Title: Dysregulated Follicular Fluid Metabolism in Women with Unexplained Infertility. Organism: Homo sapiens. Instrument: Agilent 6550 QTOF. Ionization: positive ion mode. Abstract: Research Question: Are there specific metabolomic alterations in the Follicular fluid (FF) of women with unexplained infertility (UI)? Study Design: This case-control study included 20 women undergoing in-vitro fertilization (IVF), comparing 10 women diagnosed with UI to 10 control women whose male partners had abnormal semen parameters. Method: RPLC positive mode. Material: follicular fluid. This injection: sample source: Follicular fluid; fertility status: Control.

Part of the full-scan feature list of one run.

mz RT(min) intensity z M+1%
847.7507 15.87 3.5e3 - -
826.7032 15.87 3.3e3 - -
832.7295 15.87 3.2e3 - -
570.4532 15.87 2.4e3 - -
349.1805 15.87 2.0e3 - -
476.3016 15.87 2.0e3 - -
486.3718 15.87 1.9e3 - -
921.8572 15.87 1.8e3 - -
381.3805 15.87 1.7e3 - -
780.7010 15.96 4.4e3 - -
482.4006 15.96 2.4e3 - -
165.1259 15.96 2.4e3 - -
378.3544 15.96 2.2e3 - -
772.5913 15.96 1.8e3 - -
867.8119 16.02 5.0e3 - -
807.7195 16.02 3.0e3 - -
313.1889 16.02 2.9e3 - -
312.2334 16.02 2.5e3 - -
634.4464 16.02 2.4e3 - -
822.4624 16.02 2.0e3 - -
688.5090 16.02 1.9e3 - -
554.5549 16.02 1.8e3 - -
858.6633 16.02 1.7e3 - -
734.5637 16.02 1.7e3 - -
422.3804 16.12 4.0e3 - -
149.0951 16.12 3.7e3 - -
870.7386 16.12 3.5e3 - -
940.8147 16.12 2.8e3 - -
723.5229 16.12 2.7e3 - -
556.4378 16.12 2.4e3 - -
193.1205 16.12 2.2e3 - -
976.9177 16.12 2.0e3 - -
990.9330 16.12 1.9e3 - -
808.7321 16.18 1.1e4 1 54
834.7476 16.18 1.1e4 1 56
820.7320 16.18 9.6e3 1 57
794.7165 16.18 9.2e3 1 48
892.8238 16.18 7.3e3 1 51
624.6340 16.18 7.1e3 - -
770.6438 16.18 5.9e3 - -
